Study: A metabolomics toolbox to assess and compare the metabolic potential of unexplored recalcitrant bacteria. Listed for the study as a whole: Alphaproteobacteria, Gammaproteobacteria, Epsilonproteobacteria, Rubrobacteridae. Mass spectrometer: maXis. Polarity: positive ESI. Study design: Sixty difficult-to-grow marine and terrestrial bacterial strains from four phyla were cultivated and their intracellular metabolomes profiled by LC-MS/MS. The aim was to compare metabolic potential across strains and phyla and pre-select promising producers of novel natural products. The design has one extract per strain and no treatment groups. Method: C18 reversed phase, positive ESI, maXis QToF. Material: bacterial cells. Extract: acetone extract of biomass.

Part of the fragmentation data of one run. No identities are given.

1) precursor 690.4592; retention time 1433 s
[227.2011, 2]|[307.2626, 3]|[309.2797, 2]|[624.4238, 2]|[648.4635, 4]|[655.4400, 2]|[656.4462, 11]|[656.9491, 8]|[657.4523, 4]|[688.4444, 2]|[690.4607, 100]

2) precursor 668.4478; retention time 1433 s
[309.2789, 1]|[533.4571, 1]|[665.9528, 2]|[666.4545, 2]|[668.4462, 100]

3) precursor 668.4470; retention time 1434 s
[305.2484, 1]|[309.2799, 1]|[533.4550, 1]|[665.9532, 2]|[666.4570, 2]|[668.4471, 100]

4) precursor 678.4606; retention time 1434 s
[309.2799, 2]|[327.0786, 1]|[542.4515, 2]|[646.4334, 8]|[646.9343, 6]|[647.4379, 2]|[676.4291, 1]|[676.4744, 2]|[676.9422, 2]|[678.4595, 100]

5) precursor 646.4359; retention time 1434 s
[309.2793, 1]|[643.9415, 2]|[644.4428, 1]|[646.4338, 100]

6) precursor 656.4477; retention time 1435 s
[309.2793, 2]|[624.4201, 2]|[624.9196, 2]|[654.4298, 3]|[654.9300, 3]|[656.4470, 100]

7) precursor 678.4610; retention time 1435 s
[309.2786, 2]|[542.4556, 1]|[646.4335, 5]|[646.9349, 4]|[647.4386, 1]|[676.4394, 2]|[676.4720, 2]|[676.9415, 2]|[678.4593, 100]

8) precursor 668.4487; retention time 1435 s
[309.2788, 2]|[533.4526, 1]|[534.4857, 1]|[665.9535, 3]|[666.4575, 2]|[668.4460, 100]

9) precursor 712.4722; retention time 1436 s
[645.3977, 3]|[646.4337, 6]|[648.4599, 27]|[678.4592, 26]|[678.9615, 16]|[679.4647, 11]|[712.4728, 100]

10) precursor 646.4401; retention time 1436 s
[309.2794, 1]|[643.9414, 1]|[644.4412, 1]|[646.4335, 100]

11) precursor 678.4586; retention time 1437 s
[309.2782, 2]|[646.4335, 4]|[646.9356, 2]|[647.4376, 1]|[676.4404, 2]|[676.4741, 2]|[676.9459, 2]|[678.4596, 100]

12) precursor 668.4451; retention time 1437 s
[305.2484, 1]|[309.2796, 2]|[665.9531, 3]|[666.4579, 2]|[668.4464, 100]

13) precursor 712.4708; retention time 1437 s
[227.2006, 3]|[307.2634, 3]|[646.4338, 3]|[646.9360, 3]|[648.4602, 23]|[678.4589, 22]|[678.9615, 14]|[679.4620, 9]|[679.9646, 4]|[712.4730, 100]

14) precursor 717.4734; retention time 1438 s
[227.2018, 4]|[645.4014, 7]|[648.4603, 78]|[649.4615, 30]|[650.4575, 7]|[717.4748, 100]

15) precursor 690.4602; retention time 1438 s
[309.2790, 2]|[648.4599, 2]|[649.4607, 1]|[655.4388, 1]|[687.9651, 1]|[688.4722, 2]|[690.4596, 100]

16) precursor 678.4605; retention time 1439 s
[309.2788, 2]|[646.4353, 3]|[646.9349, 3]|[676.4451, 3]|[676.9432, 2]|[678.4607, 100]

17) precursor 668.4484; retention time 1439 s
[305.2490, 1]|[309.2780, 1]|[665.9531, 2]|[666.4557, 2]|[668.4473, 100]

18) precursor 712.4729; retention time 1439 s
[307.2640, 3]|[309.2791, 3]|[648.4605, 19]|[678.4606, 12]|[678.9622, 9]|[679.4670, 4]|[712.4733, 100]

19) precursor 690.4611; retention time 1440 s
[305.2490, 1]|[309.2794, 1]|[648.4617, 2]|[656.4457, 1]|[687.9666, 2]|[688.4700, 1]|[690.4602, 100]

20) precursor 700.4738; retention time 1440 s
[90.9768, 5]|[158.9647, 2]|[226.9520, 9]|[294.9385, 1]|[362.9283, 5]|[430.9139, 2]|[634.4439, 2]|[668.4470, 10]|[668.9502, 5]|[669.4526, 3]|[698.4562, 4]|[698.9538, 5]|[700.4736, 100]

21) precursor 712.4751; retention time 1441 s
[648.4601, 26]|[678.4587, 10]|[678.9609, 7]|[679.4629, 3]|[712.4736, 100]

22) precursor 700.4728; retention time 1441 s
[90.9770, 3]|[158.9644, 2]|[226.9515, 5]|[294.9409, 1]|[309.2786, 2]|[362.9270, 5]|[634.4460, 1]|[668.4459, 5]|[668.9502, 3]|[669.4503, 2]|[698.4501, 3]|[698.9575, 3]|[700.4727, 100]

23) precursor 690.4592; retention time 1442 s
[309.2788, 2]|[310.2822, 1]|[648.4600, 2]|[687.9667, 3]|[688.4708, 3]|[690.4595, 100]

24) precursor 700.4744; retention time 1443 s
[90.9769, 3]|[158.9639, 2]|[226.9515, 7]|[309.2799, 2]|[362.9271, 4]|[430.9140, 2]|[634.4425, 1]|[668.4474, 4]|[668.9474, 2]|[698.4476, 2]|[698.4909, 2]|[698.9556, 3]|[700.4734, 100]

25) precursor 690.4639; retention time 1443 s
[305.2476, 1]|[309.2798, 2]|[648.4571, 2]|[649.4636, 1]|[687.9668, 4]|[688.4686, 3]|[690.4587, 100]

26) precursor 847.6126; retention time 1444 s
[648.4564, 6]|[847.6099, 100]

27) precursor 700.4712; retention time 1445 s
[90.9769, 5]|[158.9648, 1]|[226.9516, 6]|[294.9389, 2]|[309.2786, 2]|[362.9266, 5]|[430.9127, 2]|[634.4443, 2]|[668.4472, 4]|[668.9499, 3]|[698.4550, 5]|[698.4882, 2]|[698.9531, 3]|[700.4731, 100]

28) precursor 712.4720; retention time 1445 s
[309.2793, 3]|[648.4609, 13]|[709.9753, 2]|[712.4734, 100]

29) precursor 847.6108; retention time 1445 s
[226.9520, 4]|[847.6115, 100]

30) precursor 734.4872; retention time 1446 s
[226.9516, 5]|[700.4738, 18]|[700.9726, 10]|[701.4797, 7]|[734.4864, 100]

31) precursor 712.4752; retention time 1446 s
[309.2810, 2]|[648.4590, 11]|[709.9772, 2]|[710.4907, 2]|[712.4734, 100]

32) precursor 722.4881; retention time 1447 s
[309.2811, 3]|[690.4597, 12]|[690.9611, 11]|[691.4627, 4]|[720.4615, 7]|[720.9659, 8]|[722.4864, 100]

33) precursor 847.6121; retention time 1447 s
[847.6128, 100]

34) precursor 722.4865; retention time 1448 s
[309.2775, 3]|[690.4597, 8]|[690.9654, 6]|[691.4623, 4]|[720.4650, 7]|[720.9725, 5]|[722.4869, 100]

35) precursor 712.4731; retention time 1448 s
[309.2803, 2]|[648.4610, 10]|[709.9799, 4]|[710.4828, 3]|[712.4731, 100]

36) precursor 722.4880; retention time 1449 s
[309.2802, 3]|[690.4610, 4]|[690.9632, 4]|[720.4639, 5]|[720.5117, 2]|[720.9694, 4]|[722.4877, 100]

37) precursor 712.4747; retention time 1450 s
[305.2493, 2]|[309.2803, 3]|[648.4603, 8]|[709.9792, 3]|[710.4854, 3]|[712.4739, 100]

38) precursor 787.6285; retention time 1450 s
[649.4625, 9]|[787.6276, 100]

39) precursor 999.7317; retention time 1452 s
[999.7325, 100]

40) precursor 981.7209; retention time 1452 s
[981.7204, 100]

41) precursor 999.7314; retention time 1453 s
[999.7305, 100]

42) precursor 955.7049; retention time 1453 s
[955.7039, 100]

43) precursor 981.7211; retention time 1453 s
[981.7208, 100]

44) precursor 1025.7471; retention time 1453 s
[1025.7467, 100]

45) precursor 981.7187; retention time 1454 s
[981.7197, 100]

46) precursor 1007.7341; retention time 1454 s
[1005.7157, 4]|[1007.7347, 100]

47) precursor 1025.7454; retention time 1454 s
[1023.7005, 2]|[1025.7448, 100]

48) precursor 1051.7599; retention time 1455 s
[769.5056, 2]|[771.5163, 2]|[1049.7434, 3]|[1051.7603, 100]

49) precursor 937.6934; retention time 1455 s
[869.7520, 4]|[870.7612, 2]|[937.6929, 100]

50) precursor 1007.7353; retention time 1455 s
[725.4841, 1]|[727.4914, 1]|[1005.7181, 1]|[1007.7347, 100]

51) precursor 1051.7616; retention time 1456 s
[489.2667, 1]|[769.5046, 2]|[770.5060, 1]|[771.5195, 2]|[981.7159, 1]|[1049.7482, 1]|[1051.7616, 100]

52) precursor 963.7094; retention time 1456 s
[961.6945, 2]|[963.7092, 100]

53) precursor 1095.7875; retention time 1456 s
[813.5302, 3]|[814.5365, 2]|[815.5461, 2]|[1093.7694, 2]|[1095.7859, 100]

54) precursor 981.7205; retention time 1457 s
[979.6863, 4]|[981.7191, 100]

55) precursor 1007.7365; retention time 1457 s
[725.4801, 1]|[727.4981, 1]|[1007.7369, 100]

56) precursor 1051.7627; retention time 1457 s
[769.5084, 1]|[770.5073, 1]|[771.5228, 2]|[772.5270, 1]|[1051.7632, 100]

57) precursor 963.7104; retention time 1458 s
[683.4678, 1]|[961.6918, 1]|[963.7106, 100]

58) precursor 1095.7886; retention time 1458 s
[533.2950, 1]|[648.4608, 1]|[813.5335, 3]|[814.5379, 2]|[815.5483, 4]|[816.5517, 2]|[885.5530, 1]|[886.5587, 1]|[887.5692, 1]|[1093.7686, 1]|[1095.7891, 100]

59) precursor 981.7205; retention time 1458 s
[979.6851, 10]|[981.7216, 100]

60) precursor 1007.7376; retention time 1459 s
[725.4812, 1]|[727.4963, 1]|[1007.7359, 100]

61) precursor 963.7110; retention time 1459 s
[683.4700, 1]|[963.7110, 100]

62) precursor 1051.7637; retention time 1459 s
[769.5082, 2]|[770.5142, 1]|[771.5217, 2]|[772.5275, 1]|[841.5270, 1]|[843.5446, 1]|[1051.7632, 100]

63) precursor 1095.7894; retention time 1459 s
[813.5342, 3]|[814.5364, 1]|[815.5474, 3]|[816.5530, 1]|[885.5569, 1]|[887.5671, 1]|[1095.7888, 100]

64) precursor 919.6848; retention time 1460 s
[648.4603, 1]|[917.6613, 1]|[919.6844, 100]

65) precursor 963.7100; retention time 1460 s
[963.7112, 100]

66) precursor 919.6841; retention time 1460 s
[648.4615, 1]|[917.6594, 1]|[919.6846, 100]

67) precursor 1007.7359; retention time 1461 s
[725.4799, 1]|[727.4940, 1]|[1007.7374, 100]

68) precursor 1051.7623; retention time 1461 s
[769.5092, 2]|[770.5120, 1]|[771.5233, 2]|[772.5275, 1]|[841.5285, 1]|[843.5447, 1]|[1051.7646, 100]

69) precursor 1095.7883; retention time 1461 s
[813.5333, 3]|[814.5372, 1]|[815.5485, 3]|[816.5514, 2]|[817.5557, 1]|[885.5511, 1]|[887.5707, 1]|[1095.7888, 100]

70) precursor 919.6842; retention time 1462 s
[648.4602, 1]|[919.6840, 100]

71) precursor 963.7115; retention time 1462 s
[683.4705, 1]|[963.7093, 100]

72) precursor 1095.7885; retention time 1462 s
[533.2963, 1]|[813.5334, 3]|[814.5359, 1]|[815.5475, 3]|[816.5519, 2]|[885.5528, 1]|[887.5688, 1]|[888.5696, 1]|[1095.7880, 100]

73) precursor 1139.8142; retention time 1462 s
[857.5587, 4]|[858.5638, 2]|[859.5734, 5]|[860.5779, 3]|[931.5972, 1]|[1139.8145, 100]

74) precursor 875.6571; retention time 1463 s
[875.6578, 100]
